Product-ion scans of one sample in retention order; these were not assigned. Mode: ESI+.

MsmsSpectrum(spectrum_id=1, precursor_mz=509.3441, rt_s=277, mz=[509.3460, 353.2271, 325.1995, 339.2134, 335.2202, 367.2472, 354.2362, 297.1652, 473.3247, 349.2337, 209.0781, 444.3411, 183.1020, 279.1256], rel_int=[100, 28, 14, 13, 11, 10, 9, 9, 7, 6, 6, 6, 5, 5])

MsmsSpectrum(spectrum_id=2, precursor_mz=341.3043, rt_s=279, mz=[147.1149, 245.2253, 161.1310, 175.1468, 263.2342, 149.1305, 163.1458, 151.1097, 165.1252, 189.1624, 179.1416, 193.1574, 246.2294, 219.2095], rel_int=[100, 94, 76, 49, 46, 44, 37, 30, 29, 29, 23, 19, 19, 17])

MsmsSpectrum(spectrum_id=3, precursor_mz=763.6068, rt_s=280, mz=[423.3073, 363.2860, 424.3096, 364.2889, 425.2571], rel_int=[100, 74, 24, 17, 4])

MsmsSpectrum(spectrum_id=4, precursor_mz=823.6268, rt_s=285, mz=[409.2912, 437.3242, 410.2948, 438.3301, 423.3055], rel_int=[100, 32, 27, 8, 5])

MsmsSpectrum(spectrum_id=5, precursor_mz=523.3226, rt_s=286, mz=[523.3272, 463.3040, 464.3036, 403.2838, 367.2466, 365.2668, 339.2531, 353.2257, 381.2589, 339.2194, 381.2995, 521.2971, 159.0635, 465.3011], rel_int=[100, 80, 28, 16, 16, 16, 14, 14, 13, 11, 9, 8, 7, 7])

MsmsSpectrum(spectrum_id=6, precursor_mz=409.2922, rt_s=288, mz=[409.2926, 339.2200, 357.2316, 321.2061, 209.0789, 340.2251, 250.1737, 149.1296, 209.1144], rel_int=[100, 26, 14, 13, 6, 5, 4, 3, 3])

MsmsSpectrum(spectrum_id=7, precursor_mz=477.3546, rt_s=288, mz=[477.3546, 321.2396, 322.2422, 339.2203, 197.1135, 475.3501, 323.2524], rel_int=[100, 40, 8, 3, 2, 2, 2])

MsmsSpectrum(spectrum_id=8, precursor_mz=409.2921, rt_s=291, mz=[409.2917, 339.2205, 340.2206, 357.2334, 239.1625, 211.1320, 225.1447, 321.2069, 250.1764, 237.1099], rel_int=[100, 12, 4, 4, 3, 3, 2, 2, 2, 2])

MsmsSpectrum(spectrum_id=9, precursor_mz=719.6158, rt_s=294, mz=[377.3021, 378.3053, 365.3012, 366.3036, 379.3072], rel_int=[100, 24, 18, 4, 4])

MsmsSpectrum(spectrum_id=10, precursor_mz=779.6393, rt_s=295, mz=[437.3228, 423.3080, 438.3266, 365.3026, 424.3107, 377.2995, 439.3271], rel_int=[100, 50, 25, 16, 14, 9, 4])

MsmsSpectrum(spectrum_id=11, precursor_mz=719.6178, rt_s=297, mz=[377.3028, 365.3020, 378.3054, 437.3242, 366.3068], rel_int=[100, 29, 22, 7, 6])

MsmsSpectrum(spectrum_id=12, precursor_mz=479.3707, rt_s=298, mz=[479.3696, 339.2210, 323.2559, 477.3545, 267.1555, 197.1137, 156.0767, 153.1250, 437.3315, 307.2262, 209.0759, 321.2324, 324.3245, 195.0939], rel_int=[100, 19, 17, 17, 9, 8, 6, 6, 6, 6, 6, 6, 5, 5])

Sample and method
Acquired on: maXis
Study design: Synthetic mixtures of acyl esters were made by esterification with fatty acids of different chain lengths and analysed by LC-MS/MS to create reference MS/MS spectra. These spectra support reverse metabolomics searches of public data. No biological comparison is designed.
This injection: run type: standard; method: LC-MS/MS, maXis Q-ToF, positive mode; material: synthetic acyl ester mixture with fatty acid C20:0
Dataset: Synthetic mixtures of acyl esters
